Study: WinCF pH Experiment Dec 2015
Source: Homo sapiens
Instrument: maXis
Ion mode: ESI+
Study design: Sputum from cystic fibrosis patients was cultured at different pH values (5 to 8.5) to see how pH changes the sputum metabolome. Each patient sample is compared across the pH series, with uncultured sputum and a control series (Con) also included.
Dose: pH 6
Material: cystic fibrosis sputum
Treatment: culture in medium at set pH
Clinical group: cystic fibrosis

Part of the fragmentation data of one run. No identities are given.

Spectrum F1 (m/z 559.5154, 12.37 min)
125.0932 : 63, 144.1104 : 63, 145.1145 : 68, 149.1314 : 57, 166.0574 : 76, 204.0758 : 77, 223.0025 : 59, 237.1036 : 67, 249.2330 : 81, 281.2896 : 62, 282.2750 : 71, 294.2246 : 58, 295.1460 : 76, 299.3114 : 153, 301.1356 : 57, 308.2969 : 194, 315.2195 : 56, 324.3196 : 109, 325.3120 : 107, 333.2298 : 73, 358.8222 : 97, 361.3118 : 86, 405.3205 : 69, 421.1977 : 65, 457.4528 : 65, 489.4615 : 56, 503.4668 : 56, 510.7412 : 71, 513.4404 : 61, 516.4628 : 70, 542.4561 : 57, 556.5754 : 180, 557.4897 : 58, 557.5944 : 75, 557.7628 : 67, 559.5174 : 999

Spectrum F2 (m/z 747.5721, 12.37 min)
123.0450 : 135, 124.0859 : 124, 125.0909 : 135, 126.0934 : 128, 133.0898 : 105, 149.1265 : 122, 167.0939 : 150, 179.0648 : 101, 181.0548 : 124, 189.1081 : 94, 196.0709 : 101, 216.9174 : 109, 237.1854 : 113, 291.2347 : 109, 333.0665 : 111, 387.1038 : 109, 421.2385 : 111, 445.4028 : 124, 464.3024 : 116, 505.5029 : 96, 536.4445 : 116, 563.0665 : 96, 588.5425 : 105, 604.5394 : 96, 611.5425 : 111, 619.5298 : 195, 620.5327 : 208, 633.4405 : 122, 635.4517 : 116, 684.8212 : 120, 689.6156 : 109, 690.6235 : 116, 744.5985 : 220, 744.6504 : 96, 745.5611 : 999, 747.5760 : 764

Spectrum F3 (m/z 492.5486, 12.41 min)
98.0721 : 295, 158.9646 : 362, 167.0655 : 331, 183.0609 : 316, 205.1989 : 207, 211.1705 : 331, 220.1439 : 212, 242.2898 : 321, 243.1370 : 254, 254.2809 : 243, 256.2633 : 336, 258.2849 : 336, 268.2903 : 233, 270.2410 : 440, 270.3141 : 445, 271.1961 : 357, 277.2697 : 264, 282.3181 : 336, 296.3209 : 274, 305.2128 : 202, 319.1810 : 305, 322.2391 : 295, 335.1920 : 248, 399.2279 : 445, 406.2973 : 269, 430.4105 : 228, 434.2281 : 393, 436.2411 : 212, 445.3467 : 269, 449.3717 : 399, 452.4955 : 217, 453.3591 : 207, 454.4810 : 264, 478.5314 : 518, 489.3379 : 207, 492.5545 : 999

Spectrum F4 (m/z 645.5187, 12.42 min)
97.1021 : 156, 106.0717 : 142, 113.0432 : 135, 124.0857 : 380, 125.1331 : 128, 207.2085 : 130, 216.9188 : 135, 221.2247 : 180, 226.9560 : 137, 264.2656 : 195, 264.3195 : 142, 265.2577 : 137, 267.1323 : 147, 318.9076 : 154, 321.2157 : 130, 325.3153 : 137, 375.3239 : 137, 377.2095 : 137, 389.3203 : 135, 404.2802 : 147, 416.2914 : 161, 425.2132 : 152, 465.2576 : 140, 544.5410 : 205, 583.5995 : 166, 585.4817 : 385, 585.5208 : 347, 586.4977 : 209, 587.4854 : 253, 587.5364 : 385, 588.5340 : 450, 588.6721 : 154, 589.5416 : 318, 625.5808 : 132, 643.6537 : 169, 645.5154 : 999

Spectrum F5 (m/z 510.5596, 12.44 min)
95.0853 : 37, 127.1043 : 33, 170.1528 : 42, 173.0746 : 46, 190.1647 : 42, 241.0987 : 36, 247.0584 : 39, 254.2435 : 63, 254.2811 : 153, 255.2905 : 80, 256.2634 : 67, 257.3019 : 48, 258.2812 : 33, 259.2795 : 42, 260.2952 : 52, 268.3066 : 41, 282.3142 : 45, 283.3121 : 35, 284.2867 : 65, 286.3109 : 59, 287.1780 : 44, 287.3086 : 47, 289.2772 : 34, 305.2476 : 51, 312.3248 : 39, 315.1829 : 39, 321.2265 : 45, 350.2430 : 39, 373.2165 : 41, 437.5085 : 34, 479.4894 : 41, 481.4983 : 34, 492.5530 : 44, 508.5796 : 728, 508.6635 : 42, 510.5598 : 999

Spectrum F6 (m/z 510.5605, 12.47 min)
132.1011 : 45, 135.0002 : 54, 162.9927 : 49, 166.1062 : 60, 167.1224 : 54, 175.0339 : 49, 197.1861 : 38, 201.1614 : 40, 217.0435 : 41, 239.0015 : 42, 240.2293 : 39, 240.2601 : 44, 242.9329 : 39, 253.1071 : 41, 254.2823 : 76, 255.2941 : 54, 256.2587 : 37, 258.2752 : 59, 279.1568 : 37, 282.3145 : 94, 286.3061 : 65, 305.0987 : 55, 321.1771 : 52, 336.3290 : 42, 343.1884 : 38, 394.2198 : 38, 398.3657 : 41, 441.1174 : 49, 458.9169 : 45, 464.1229 : 45, 467.3146 : 44, 475.4763 : 40, 492.5479 : 95, 507.3688 : 39, 508.5802 : 999, 510.5627 : 728

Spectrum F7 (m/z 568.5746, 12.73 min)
191.0045 : 106, 208.8917 : 85, 252.2627 : 150, 254.2498 : 153, 264.2666 : 999, 265.2672 : 306, 265.3096 : 110, 268.1179 : 106, 281.2296 : 90, 282.2797 : 416, 283.2768 : 322, 284.2968 : 98, 294.9888 : 98, 296.2979 : 96, 300.2845 : 131, 301.3149 : 85, 312.3239 : 128, 317.1997 : 88, 317.2521 : 101, 325.1327 : 91, 328.2227 : 105, 329.3148 : 85, 379.1814 : 100, 394.9815 : 100, 420.3249 : 100, 423.0886 : 88, 507.5602 : 83, 519.5529 : 105, 520.5792 : 141, 521.5770 : 93, 522.5932 : 103, 532.5471 : 158, 549.3359 : 100, 565.4808 : 90, 566.5416 : 146, 568.5811 : 509

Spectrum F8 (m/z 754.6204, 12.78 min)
113.1321 : 68, 133.0647 : 48, 163.0752 : 110, 164.1087 : 51, 179.0702 : 48, 181.0474 : 216, 183.9444 : 49, 191.0695 : 88, 191.1310 : 56, 192.0679 : 66, 192.1162 : 53, 195.0035 : 55, 209.0791 : 171, 222.1573 : 48, 235.0572 : 110, 237.1825 : 50, 240.1245 : 56, 253.0698 : 999, 254.0724 : 260, 255.0763 : 53, 260.9501 : 62, 271.0808 : 328, 277.2866 : 53, 286.3030 : 61, 301.2116 : 50, 325.2007 : 56, 336.3726 : 52, 348.8942 : 51, 351.1890 : 50, 357.1974 : 85, 382.1254 : 66, 383.2064 : 98, 384.2069 : 132, 514.5042 : 55, 617.5103 : 72, 750.6218 : 69

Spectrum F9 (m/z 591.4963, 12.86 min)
123.1134 : 113, 125.0821 : 135, 127.1089 : 110, 130.1570 : 110, 137.1334 : 113, 181.0869 : 129, 218.1225 : 122, 231.0536 : 129, 233.1129 : 113, 263.1609 : 151, 282.3076 : 113, 288.3113 : 158, 305.3005 : 207, 306.2784 : 171, 307.3092 : 165, 308.2935 : 999, 309.2984 : 239, 310.3071 : 304, 311.3000 : 147, 315.1419 : 133, 322.3144 : 147, 323.3141 : 192, 325.3203 : 521, 326.3144 : 138, 327.3303 : 158, 337.0949 : 117, 382.3819 : 131, 487.5108 : 115, 545.3491 : 113, 577.3452 : 115, 588.4414 : 131, 588.5348 : 246, 589.3821 : 115, 589.4796 : 165, 589.5318 : 246, 591.4962 : 746

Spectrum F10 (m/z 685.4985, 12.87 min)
123.1156 : 83, 132.9913 : 105, 138.1012 : 105, 143.0838 : 87, 164.0043 : 83, 193.0099 : 130, 217.1020 : 113, 218.0344 : 78, 232.1306 : 130, 243.9408 : 97, 291.1468 : 88, 301.2117 : 97, 319.2205 : 73, 327.2238 : 115, 343.2287 : 103, 388.3878 : 73, 401.2651 : 83, 402.9947 : 87, 403.1543 : 107, 410.1053 : 88, 432.2804 : 73, 450.2871 : 90, 521.4534 : 73, 527.5678 : 87, 547.4821 : 98, 570.5776 : 118, 617.5122 : 999, 618.5189 : 605, 619.5112 : 217, 625.5418 : 85, 627.5244 : 163, 646.5527 : 90, 682.5239 : 78, 683.4279 : 158, 683.4997 : 100, 683.6058 : 122

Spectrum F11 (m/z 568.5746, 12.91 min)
110.1017 : 142, 195.2064 : 153, 198.0328 : 148, 204.1499 : 194, 208.9840 : 168, 236.2437 : 151, 252.1183 : 151, 253.2685 : 162, 254.2851 : 174, 261.1205 : 142, 264.2650 : 252, 265.2744 : 379, 282.2772 : 339, 283.3148 : 159, 296.3244 : 319, 300.2855 : 568, 301.2907 : 180, 311.3105 : 194, 312.3214 : 559, 317.1782 : 185, 328.3240 : 148, 356.1915 : 237, 407.3566 : 145, 442.8143 : 162, 475.0518 : 156, 503.4005 : 235, 508.5652 : 153, 510.5592 : 142, 521.5765 : 139, 534.9314 : 142, 551.5694 : 148, 565.4802 : 151, 566.5945 : 200, 566.6140 : 200, 566.7194 : 206, 568.5761 : 999

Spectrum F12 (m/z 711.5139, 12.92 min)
118.0914 : 108, 124.0854 : 142, 135.0187 : 142, 140.9023 : 128, 147.1114 : 113, 164.0184 : 178, 171.1060 : 142, 185.1625 : 116, 195.1758 : 106, 245.2250 : 130, 327.2335 : 106, 353.9103 : 180, 355.0893 : 120, 360.2663 : 118, 361.3122 : 125, 394.1883 : 116, 401.2410 : 144, 414.2708 : 108, 439.2407 : 132, 534.9728 : 113, 548.4805 : 104, 551.4854 : 125, 555.5403 : 106, 589.5901 : 106, 591.5060 : 132, 592.4902 : 111, 598.9722 : 128, 604.4043 : 135, 643.5295 : 999, 643.6452 : 144, 644.5313 : 744, 644.5936 : 111, 645.5306 : 154, 648.0099 : 116, 709.5964 : 125, 709.6388 : 123

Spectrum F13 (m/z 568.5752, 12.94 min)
135.0071 : 100, 167.0966 : 85, 191.1008 : 78, 196.8707 : 87, 200.8598 : 82, 232.8945 : 103, 252.2687 : 93, 264.1616 : 84, 264.2664 : 158, 265.1253 : 111, 265.2710 : 117, 267.1206 : 87, 270.2805 : 78, 271.2750 : 76, 273.1051 : 89, 282.2789 : 163, 282.3177 : 150, 294.9378 : 103, 295.2725 : 76, 300.2845 : 242, 301.2914 : 165, 311.3001 : 108, 312.0055 : 93, 317.1638 : 97, 325.3767 : 81, 327.1937 : 76, 352.1359 : 85, 506.5648 : 150, 510.5722 : 79, 518.5071 : 84, 520.5891 : 103, 530.5171 : 93, 550.5237 : 89, 551.5784 : 78, 566.4662 : 79, 568.5824 : 999

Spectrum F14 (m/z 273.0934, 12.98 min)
100.9174 : 89, 104.0506 : 123, 107.0647 : 87, 109.0715 : 105, 121.0684 : 100, 122.0788 : 105, 124.0847 : 121, 139.0863 : 94, 143.0718 : 93, 144.0793 : 91, 147.0750 : 98, 147.1063 : 112, 148.0849 : 192, 149.0732 : 235, 150.0503 : 85, 151.0211 : 62, 157.9886 : 102, 173.0802 : 94, 174.0724 : 77, 174.1039 : 126, 179.0887 : 96, 189.1069 : 94, 191.1336 : 80, 198.0828 : 87, 200.0996 : 84, 213.1105 : 62, 215.1087 : 82, 215.1292 : 78, 226.1602 : 110, 229.1235 : 69, 230.1397 : 999, 231.1343 : 107, 231.1924 : 123, 232.1182 : 89, 232.1359 : 84, 244.1517 : 121

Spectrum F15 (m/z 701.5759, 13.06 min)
53.0794 : 54, 98.1058 : 46, 125.1266 : 51, 128.1510 : 58, 164.0069 : 44, 165.1162 : 50, 167.1070 : 41, 184.0720 : 999, 185.0772 : 53, 190.0964 : 42, 216.9147 : 42, 246.9151 : 42, 312.2655 : 44, 312.2901 : 38, 325.1905 : 38, 326.2835 : 48, 339.2939 : 40, 371.9700 : 57, 379.1586 : 38, 391.2809 : 41, 428.9813 : 51, 445.3319 : 38, 488.4773 : 43, 525.3925 : 41, 543.5808 : 43, 587.4971 : 39, 632.6274 : 48, 643.5319 : 41, 643.5941 : 45, 644.5497 : 39, 644.6136 : 60, 645.5225 : 39, 657.6042 : 38, 698.6373 : 38, 699.5739 : 46, 701.5858 : 160

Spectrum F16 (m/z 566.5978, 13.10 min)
97.0787 : 500, 109.1028 : 613, 112.0963 : 679, 123.0914 : 622, 124.0859 : 801, 158.9598 : 547, 165.1647 : 509, 175.0365 : 669, 196.8603 : 999, 197.1469 : 547, 208.8934 : 622, 216.9238 : 556, 244.2297 : 688, 258.8094 : 622, 263.1996 : 519, 265.2728 : 500, 267.1587 : 594, 282.2819 : 990, 282.3157 : 613, 283.3005 : 537, 284.2936 : 698, 287.1513 : 490, 293.1992 : 519, 293.2299 : 547, 305.2375 : 575, 308.2910 : 547, 312.3237 : 650, 361.2024 : 490, 496.8296 : 613, 506.5876 : 726, 529.3365 : 547, 547.3334 : 641, 548.3384 : 575, 549.3231 : 528, 550.5527 : 500, 564.5980 : 613

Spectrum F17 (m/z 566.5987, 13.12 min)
144.0819 : 444, 151.0995 : 580, 158.9649 : 521, 159.9690 : 555, 171.1112 : 495, 183.1285 : 640, 196.8642 : 632, 197.9852 : 487, 198.8596 : 470, 206.8933 : 615, 208.8862 : 512, 221.0950 : 478, 225.1184 : 452, 239.0907 : 700, 241.0589 : 555, 264.2748 : 435, 265.2808 : 461, 266.2803 : 802, 271.9860 : 546, 277.2734 : 470, 282.3144 : 999, 284.1746 : 555, 291.1164 : 452, 302.2200 : 461, 311.1914 : 435, 366.1726 : 452, 373.2285 : 521, 407.3886 : 435, 425.3969 : 914, 471.4967 : 470, 471.9586 : 444, 487.3223 : 452, 503.1907 : 444, 563.9965 : 726, 564.4971 : 435, 564.6188 : 538

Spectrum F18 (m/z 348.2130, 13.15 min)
107.0610 : 83, 119.0495 : 81, 123.0849 : 82, 124.0881 : 126, 125.0822 : 84, 127.0956 : 51, 148.0870 : 468, 157.1057 : 102, 162.0475 : 57, 163.0740 : 57, 165.1127 : 211, 184.0740 : 55, 187.0962 : 54, 189.1106 : 75, 190.1173 : 75, 191.0927 : 61, 206.1370 : 103, 207.1270 : 62, 210.1149 : 55, 227.1129 : 59, 229.8738 : 68, 230.0185 : 57, 230.1396 : 999, 230.7849 : 66, 231.1431 : 275, 232.1065 : 56, 233.1131 : 72, 248.1484 : 243, 249.1407 : 54, 249.1756 : 63, 265.1837 : 73, 278.1249 : 62, 288.1860 : 75, 290.1575 : 57, 291.1573 : 54, 305.2030 : 92

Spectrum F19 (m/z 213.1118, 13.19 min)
94.0665 : 120, 96.9220 : 80, 104.0546 : 87, 105.0445 : 93, 106.0643 : 134, 107.0588 : 105, 115.0557 : 121, 123.0802 : 86, 124.0857 : 95, 128.0586 : 91, 132.0677 : 152, 133.0737 : 130, 140.0821 : 86, 143.0884 : 96, 144.0817 : 95, 145.0821 : 200, 146.0856 : 419, 149.0730 : 100, 156.0507 : 105, 157.0712 : 82, 158.0711 : 82, 160.0794 : 121, 161.0820 : 120, 169.0732 : 91, 169.0938 : 91, 170.0801 : 105, 172.0833 : 146, 173.0955 : 432, 174.0777 : 80, 182.0859 : 107, 183.0610 : 84, 187.1012 : 107, 198.0825 : 93, 201.0878 : 98, 211.0974 : 112, 213.1120 : 999

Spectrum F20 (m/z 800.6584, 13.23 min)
133.0851 : 176, 152.0928 : 162, 184.0723 : 999, 205.1902 : 123, 217.0928 : 130, 229.1204 : 142, 247.2295 : 157, 256.8140 : 138, 264.2641 : 637, 265.2724 : 128, 283.2620 : 154, 291.1938 : 154, 356.3522 : 215, 371.0457 : 130, 389.3006 : 123, 424.8483 : 159, 489.2454 : 138, 522.6071 : 128, 537.2719 : 150, 590.5768 : 268, 602.5848 : 480, 603.5832 : 357, 604.5924 : 220, 608.7161 : 128, 613.4731 : 123, 615.5280 : 138, 620.5912 : 473, 621.6085 : 179, 622.5883 : 169, 653.4851 : 125, 680.3901 : 133, 742.5546 : 130, 745.4758 : 195, 782.6509 : 217, 783.5070 : 186, 783.6614 : 147

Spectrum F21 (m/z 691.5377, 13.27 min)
112.8911 : 90, 119.0971 : 128, 133.0883 : 229, 144.0748 : 95, 183.1229 : 106, 184.0695 : 95, 207.1142 : 93, 210.1117 : 104, 217.0726 : 113, 252.2442 : 91, 254.2530 : 118, 265.2675 : 95, 284.2547 : 102, 284.2933 : 202, 295.2928 : 109, 312.2932 : 91, 370.7053 : 95, 378.9685 : 97, 382.0358 : 118, 433.1618 : 113, 507.4374 : 113, 509.8384 : 102, 534.5151 : 104, 548.4709 : 111, 548.5227 : 125, 549.4650 : 153, 549.8099 : 120, 550.5204 : 999, 551.5151 : 352, 552.5314 : 450, 553.5367 : 150, 553.5967 : 104, 554.5372 : 107, 590.3329 : 102, 622.2246 : 104, 689.2969 : 102

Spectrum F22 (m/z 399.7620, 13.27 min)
109.1047 : 151, 158.0150 : 131, 167.0425 : 176, 168.0343 : 137, 169.0138 : 133, 180.9620 : 133, 183.9092 : 161, 184.0721 : 999, 207.0370 : 145, 223.0767 : 141, 232.2183 : 161, 247.1272 : 129, 247.2335 : 145, 256.0020 : 575, 256.2582 : 133, 260.1372 : 161, 264.2659 : 313, 269.1442 : 166, 272.0087 : 149, 275.2632 : 157, 287.0669 : 155, 291.2688 : 131, 293.1492 : 131, 295.1527 : 145, 302.1575 : 135, 307.6802 : 145, 339.1907 : 169, 370.2480 : 468, 370.7505 : 194, 375.1893 : 163, 378.2632 : 230, 379.2508 : 214, 379.7531 : 226, 380.2522 : 238, 387.2854 : 204, 398.2516 : 151

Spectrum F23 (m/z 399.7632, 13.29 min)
98.1075 : 128, 105.0749 : 126, 109.1004 : 121, 123.0647 : 131, 179.9754 : 124, 184.0714 : 999, 185.0743 : 160, 213.9206 : 137, 239.9423 : 135, 245.2212 : 130, 251.1300 : 264, 252.1270 : 144, 255.1695 : 138, 256.0031 : 570, 264.2663 : 575, 265.1441 : 142, 267.0217 : 119, 267.1354 : 119, 272.1591 : 137, 273.9626 : 121, 274.0112 : 151, 294.1509 : 154, 310.0520 : 121, 311.2959 : 121, 337.2074 : 133, 362.2695 : 231, 369.2053 : 137, 369.2416 : 121, 370.2459 : 500, 370.7463 : 172, 371.2566 : 190, 371.7593 : 231, 378.2470 : 174, 379.2510 : 534, 388.2491 : 215, 391.1618 : 151

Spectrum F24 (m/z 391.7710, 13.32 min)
104.1092 : 144, 149.0195 : 123, 162.9427 : 135, 184.0692 : 298, 204.8926 : 104, 218.9135 : 115, 222.0185 : 135, 232.9304 : 112, 235.1373 : 103, 240.0314 : 295, 244.1345 : 100, 248.1420 : 100, 249.1560 : 100, 252.1424 : 104, 253.1497 : 107, 259.0423 : 107, 261.1542 : 100, 264.2666 : 385, 313.2490 : 101, 329.1811 : 184, 342.1754 : 124, 347.1841 : 109, 358.2982 : 114, 362.0239 : 110, 362.2555 : 968, 362.3775 : 117, 362.7582 : 454, 363.2626 : 203, 371.2642 : 999, 371.7668 : 457, 372.2667 : 135, 374.1382 : 121, 375.7511 : 110, 380.2686 : 189, 380.7966 : 103, 381.3671 : 109

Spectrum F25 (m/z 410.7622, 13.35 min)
184.0709 : 151, 196.0428 : 102, 214.2029 : 120, 214.9143 : 116, 232.9284 : 100, 247.2356 : 96, 248.1406 : 93, 248.9398 : 115, 249.1594 : 126, 252.1472 : 175, 258.0411 : 122, 264.2666 : 130, 269.7085 : 115, 279.1563 : 144, 291.9577 : 108, 297.1401 : 102, 298.8594 : 99, 303.1348 : 103, 323.2209 : 218, 337.6714 : 109, 343.1926 : 303, 359.2348 : 129, 361.2045 : 109, 362.2542 : 665, 362.7594 : 250, 363.2569 : 106, 363.7535 : 103, 371.2625 : 999, 371.7623 : 542, 372.2697 : 324, 372.7748 : 110, 380.2678 : 584, 380.7680 : 215, 382.7741 : 120, 387.2716 : 177, 393.2860 : 136

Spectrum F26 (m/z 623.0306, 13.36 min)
102.0688 : 210, 104.1235 : 187, 105.1116 : 222, 107.0813 : 210, 127.0482 : 264, 136.9632 : 218, 204.8941 : 257, 215.0327 : 245, 227.9152 : 218, 233.9296 : 272, 239.1423 : 268, 241.1941 : 206, 264.2723 : 194, 279.2757 : 237, 289.9399 : 210, 353.3299 : 280, 369.1983 : 187, 413.9895 : 369, 457.9793 : 229, 477.9841 : 214, 485.2739 : 222, 502.3514 : 257, 508.1917 : 206, 508.7252 : 187, 522.4198 : 194, 523.1879 : 272, 540.0073 : 882, 541.0016 : 276, 542.1449 : 245, 551.3018 : 206, 559.0067 : 191, 559.1853 : 198, 570.7902 : 187, 586.2241 : 362, 609.0936 : 206, 623.0279 : 999

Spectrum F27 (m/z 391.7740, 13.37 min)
135.1246 : 111, 149.0268 : 143, 179.1044 : 117, 180.9560 : 260, 184.0708 : 169, 198.9705 : 117, 210.9075 : 101, 222.0266 : 164, 225.0343 : 112, 232.9316 : 109, 234.8274 : 122, 240.0298 : 267, 253.1426 : 108, 257.2697 : 112, 258.0360 : 178, 261.1531 : 124, 264.2675 : 238, 266.1388 : 119, 311.9170 : 109, 312.2225 : 172, 335.1698 : 109, 337.2001 : 103, 341.7197 : 106, 347.1770 : 161, 351.7398 : 120, 362.2556 : 859, 362.7589 : 410, 363.2587 : 181, 364.2684 : 149, 364.7542 : 111, 365.7952 : 162, 371.2644 : 999, 371.7651 : 519, 372.2654 : 108, 380.2694 : 299, 382.2490 : 129
